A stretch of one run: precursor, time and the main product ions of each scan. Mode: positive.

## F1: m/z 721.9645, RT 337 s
above 33% of base peak | 279.178 161.114 147.102 133.085 117.091 103.077
8-33% | 708.977 649.446 567.738 509.349 476.155 432.808 397.743 330.388 299.185 263.180 260.161 249.168 246.141 235.163 233.136 216.137 195.066 194.119 191.130 189.147 179.127 177.107 175.136 149.121 118.090 104.079 101.061 89.061 87.042 85.065

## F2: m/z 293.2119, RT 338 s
above 33% of base peak | 293.210
8-33% | 253.898 249.185 223.161 208.928 157.923 151.110
below 8% | 291.168 282.214 275.205 271.091 267.043 259.164 240.175 238.079 233.164 165.135 152.115 139.113

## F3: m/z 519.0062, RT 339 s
above 33% of base peak | 507.998 507.496 498.500
8-33% | 519.006 517.379 517.323 516.966 510.013 508.496 499.134 498.810 498.605 489.975 481.352 404.847 392.203 375.235 368.791 357.872 350.955 321.929 321.105 271.160 257.126 251.085 239.148 221.130 187.147 174.121 162.111 160.111 157.102 145.103 131.101 121.088 89.062

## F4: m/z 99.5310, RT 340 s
above 33% of base peak | 88.022 79.017
8-33% | 80.994
below 8% | 97.901

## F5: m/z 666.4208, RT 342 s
above 33% of base peak | 666.417
8-33% | 664.431 663.915 497.188 416.079 406.797 238.152 215.133 181.085 165.113 161.115
below 8% | 664.211 663.969 663.347 626.758 568.023 544.294 532.284 529.961 510.296 497.294 460.307 421.208 376.201 370.919 365.206 327.206 309.098 274.055 199.101 191.130 148.100 133.111 131.105 117.089 103.109

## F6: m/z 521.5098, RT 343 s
above 33% of base peak | 507.496 498.494 103.076
8-33% | 519.492 514.045 505.296 500.999 499.498 493.338 479.811 476.808 475.283 472.900 435.945 433.938 424.486 403.246 374.228 339.224 324.273 321.927 312.916 309.964 250.921 243.124 238.962 236.155 229.923 198.965 196.176 184.075 147.101 133.084 95.011 89.062 87.042

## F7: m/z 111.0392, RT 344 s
above 33% of base peak | 99.013 97.030 88.024 87.003
8-33% | 100.012 92.096
below 8% | 79.015

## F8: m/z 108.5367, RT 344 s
above 33% of base peak | 98.511
8-33% | 97.516

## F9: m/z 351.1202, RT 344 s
above 33% of base peak | 351.116
8-33% | 349.384 349.251 349.188 339.897 338.879 332.234 327.137 326.207 316.879 306.891 299.896 285.065 283.127 282.941 273.139 258.151 213.930 211.078 191.005 187.143 125.022
below 8% | 217.065

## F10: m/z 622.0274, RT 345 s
above 33% of base peak | 622.030
8-33% | 620.421 619.934 619.909 619.388 569.269 499.088 397.988 333.948 285.947 282.172 279.118 269.934 269.110 231.143 199.095 183.114 147.101 117.090 103.077
below 8% | 603.332 598.299 587.362 505.937 475.998 465.534 437.203 415.975 369.099 336.061 252.920 246.929 221.142 213.109 133.086 131.114

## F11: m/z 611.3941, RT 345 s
above 33% of base peak | 609.328 416.174 237.174 205.135 117.091 103.076
8-33% | 609.840 592.326 584.763 526.838 506.551 497.333 495.184 485.974 470.906 470.477 458.833 444.764 407.326 403.240 399.128 368.773 345.162 316.184 304.330 273.224 256.893 236.101 191.133 176.133 175.133 168.087 161.064 129.093 121.085 117.118

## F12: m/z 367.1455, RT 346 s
above 33% of base peak | 367.145 365.242 287.189
8-33% | 365.138 305.195 300.133 279.184 277.215 276.154 261.177 243.155 241.150 223.139 199.149 191.088 154.089 117.092 91.067
below 8% | 344.818 307.237 302.897 289.232 272.236 269.175 251.094 244.169 233.019 201.078 194.909 151.110

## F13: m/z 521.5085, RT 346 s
above 33% of base peak | 508.010 507.497 499.000 498.492 453.956 447.264 407.740 395.478 313.202 297.174 231.135 191.128 177.108 161.118 147.102 133.102 133.085 127.078 125.096 117.092 89.059
8-33% | 511.011 455.828 433.954 367.151 303.177 267.177 235.977 225.164 219.156 213.201 209.132 159.100 145.086 103.080 87.042

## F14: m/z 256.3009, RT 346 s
above 33% of base peak | 256.303
8-33% | 219.211 172.144 137.136 95.087
below 8% | 239.145 237.223 236.961 234.103 182.164

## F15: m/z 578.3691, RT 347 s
above 33% of base peak | 576.387 576.350 575.353 574.922 563.342 557.933 545.786 532.796 519.320 508.239 503.313 497.760 480.308 480.038 463.979 417.169 401.264 401.244 391.220 387.243 374.221 368.145 367.151 361.190 351.235 346.174 337.164 307.214 305.197 283.165 205.230 205.143 177.110 131.105 117.088 103.074

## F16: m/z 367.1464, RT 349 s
above 33% of base peak | 367.147 305.198 287.190
8-33% | 365.169 350.149 308.165 288.194 279.181 275.142 261.175 243.163 241.155 225.150
below 8% | 365.134 351.153 351.124 349.142 324.212 306.196 297.195 293.155 290.851 285.194 281.105 262.176 253.200 225.194 223.139 221.125 208.080 193.975 185.133 172.939 125.130 100.121 99.002

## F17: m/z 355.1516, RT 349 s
above 33% of base peak | 355.153
8-33% | 334.201 226.221 142.937
below 8% | 352.300 344.976 338.142 142.963

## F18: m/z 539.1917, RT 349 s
above 33% of base peak | 539.189 117.091
8-33% | 537.327 536.620 526.987 525.478 521.262 519.525 514.328 511.178 509.536 502.794 488.546 481.251 469.905 461.256 451.184 439.305 438.713 431.303 410.238 379.179 367.143 361.179 320.224 267.118 267.074 249.909 201.087 191.131 177.141 177.109 161.122 157.118 125.104 103.075

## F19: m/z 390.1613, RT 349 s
above 33% of base peak | 388.343 269.247
8-33% | 386.165 385.473 385.153 371.159 370.199 369.188 368.167 367.148 358.154 328.205 317.206 287.193 279.149 270.248 261.179 149.023 131.104
below 8% | 388.256 387.871 387.159 373.151 372.925 345.160 331.218 316.842 314.853 311.219 309.189 305.201 283.903 270.188 269.190 243.161

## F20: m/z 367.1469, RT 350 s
above 33% of base peak | 367.145 305.201 287.188 269.176 261.175 259.155
8-33% | 365.226 365.142 351.233 350.158 349.141 349.047 347.208 345.919 332.205 327.858 323.218 320.306 307.199 307.096 299.119 290.235 279.176 272.840 271.181 265.143 246.075 244.180 243.165 225.155 223.138 211.095 210.138 207.169 199.144 174.121

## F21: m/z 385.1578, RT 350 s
above 33% of base peak | 385.161 367.146
8-33% | 383.257 368.154 287.191 279.181 277.174 269.246 261.170 259.158
below 8% | 382.013 376.151 368.113 367.309 349.150 310.687 306.194 305.203 288.191 263.082 262.045 243.166 241.160 223.136 177.032 116.984

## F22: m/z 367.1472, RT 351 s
above 33% of base peak | 367.147
8-33% | 365.267 365.144 345.866 332.845 331.262 324.210 323.216 311.197 305.198 300.019 293.177 289.218 287.197 284.841 267.162 261.189 261.167 259.157 251.993 243.161 241.149 234.976 227.184 213.153 213.104
below 8% | 300.898 274.125 163.107

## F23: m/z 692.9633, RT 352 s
above 33% of base peak | 692.953 691.418 690.975 223.140 147.096 117.091
8-33% | 676.970 667.403 665.101 626.731 613.753 592.756 556.016 536.618 515.969 491.061 424.277 423.103 419.859 377.193 357.151 347.201 331.729 329.210 329.175 313.157 301.279 261.152 251.162 235.152 209.140 194.118 177.120 163.110 131.115 103.075

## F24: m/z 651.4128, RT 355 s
above 33% of base peak | 651.407
8-33% | 366.147 365.149 317.198 297.239 205.149 103.077
below 8% | 649.440 648.908 636.398 621.279 613.280 594.730 511.086 493.072 466.796 446.149 405.248 399.895 399.289 357.121 355.884 353.161 327.316 311.703 247.136 227.158 206.149 190.177 169.086 161.119 157.130 133.076 123.042 119.084 105.036

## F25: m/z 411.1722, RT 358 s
above 33% of base peak | 411.171
8-33% | 393.165 349.225 331.216 313.206 305.200 287.188 261.175 243.161 225.149
below 8% | 394.165 392.347 389.046 377.179 370.192 354.860 332.224 323.208 308.109 305.224 297.195 289.198 288.186 287.074 280.168 277.172 269.176 269.124 259.155 253.208 241.142 237.049 223.143 205.160 179.120 151.041

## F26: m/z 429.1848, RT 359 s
above 33% of base peak | 411.172 331.213
8-33% | 427.288 417.178 413.171 412.176 407.165 401.174 399.168 394.174 394.096 393.170 391.367 370.305 349.232 334.208 322.309 317.168 299.197 298.171 287.191 279.180 261.175 259.162 254.218 243.169 235.091 226.154 223.135 201.149 108.087
below 8% | 405.379 365.162 299.269 271.184 244.166

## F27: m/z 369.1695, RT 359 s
above 33% of base peak | 369.169
8-33% | 142.940
below 8% | 367.318 367.184 366.261 339.219 339.190 275.256 176.165 145.109 144.935 122.103 101.060

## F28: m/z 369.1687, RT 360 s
above 33% of base peak | 369.170
8-33% | 142.939
below 8% | 367.290 367.244 352.273 351.239 350.163 318.715 317.177 311.226 267.128 249.073 198.052 160.963

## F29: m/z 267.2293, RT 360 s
above 33% of base peak | 267.230
8-33% | 264.877 251.196 249.141 247.997 97.065
below 8% | 253.859

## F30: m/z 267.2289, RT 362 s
above 33% of base peak | 249.202 248.939
8-33% | 230.042

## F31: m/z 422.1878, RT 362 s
above 33% of base peak | 399.176 381.160 322.315
8-33% | 419.145 418.184 417.170 415.133 408.052 405.183 401.180 400.169 399.223 397.121 389.834 384.873 383.162 363.141 360.854 337.213 336.859 335.041 317.177 301.198 280.040 275.186 261.319 261.173 248.954 243.170 241.149 237.185 211.098 190.979 165.983 130.980
below 8% | 301.107

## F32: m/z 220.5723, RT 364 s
above 33% of base peak | 215.022 209.065 197.012 160.991 105.032
8-33% | 218.071 212.977 211.020 200.144 189.163 179.001 175.004 162.986 161.099 159.114 143.106 106.040
below 8% | 212.754

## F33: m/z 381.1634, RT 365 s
above 33% of base peak | 381.164 301.198
8-33% | 379.292 361.308 359.189 324.888 319.225 317.135 315.269 299.306 294.126 283.194 266.189 243.166 225.132 215.143 203.053 188.075 143.973 128.118
below 8% | 361.871 320.385 301.272 123.077

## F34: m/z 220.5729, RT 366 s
above 33% of base peak | 215.023 105.033
8-33% | 218.057 215.960 210.072 209.060 198.016 197.010 194.160 179.001 160.991 155.143 143.999 131.998

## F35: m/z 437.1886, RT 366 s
above 33% of base peak | 437.186
8-33% | 421.224 375.240 341.267 331.217 287.196 279.190 261.171 243.165 241.148
below 8% | 435.247 435.087 422.223 420.173 419.232 376.250 375.448 358.253 357.235 349.234 313.200 306.212 305.362 305.202 289.215 285.173 269.178 263.204 262.175 259.155 225.153 214.110 207.054 197.010 181.081 178.997

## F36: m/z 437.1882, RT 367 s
above 33% of base peak | 437.187
8-33% | 421.214 341.272 331.216 267.160 243.167 241.146 225.150 223.138
below 8% | 435.297 419.196 417.073 401.125 376.246 375.246 373.236 358.248 357.223 356.252 351.270 349.216 342.265 306.198 302.110 301.040 289.189 288.198 277.168 277.109 263.204 259.153 244.177 226.153 160.044 131.111 111.082

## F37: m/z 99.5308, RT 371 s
above 33% of base peak | 88.023 79.018
8-33% | 99.532 97.033 89.504

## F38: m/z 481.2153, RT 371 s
above 33% of base peak | 481.215
8-33% | 419.269
below 8% | 421.260 420.270 402.264 401.259 399.233 398.845 381.697 376.245 375.258 373.039 357.280 357.234 332.217 331.219 313.203 304.115 287.189 272.957 270.184 269.196 261.194 261.170 248.910 244.161 243.167 241.144 238.041 233.067 225.155 223.197 223.131 165.082 140.063 133.089

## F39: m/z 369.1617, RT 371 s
above 33% of base peak | 369.161
8-33% | 353.201 351.145 322.307 242.805 208.964 192.951 190.953 180.067 154.925 136.925 132.104
below 8% | 367.266 367.180 359.250 353.304 352.261 351.193 348.001 333.144 332.883 327.181 325.240 209.969 172.940

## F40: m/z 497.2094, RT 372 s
above 33% of base peak | 497.213 481.219 403.090 293.125
8-33% | 495.237 488.199 462.500 454.939 446.886 433.235 417.274 387.425 386.075 385.085 384.966 373.197 358.224 348.916 341.093 333.713 324.084 323.088 303.111 302.925 290.963 275.116 257.122 236.934 221.133 221.105 176.967 175.100 163.109 156.140 117.092 103.074

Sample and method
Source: Homo sapiens
Mass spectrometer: maXis
Extract: ethanol-water 1:1
Clinical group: healthy
Method: C18 reverse phase, ESI positive, maXis
Material: facial skin swab
Study: Shiseido skin samples
MassIVE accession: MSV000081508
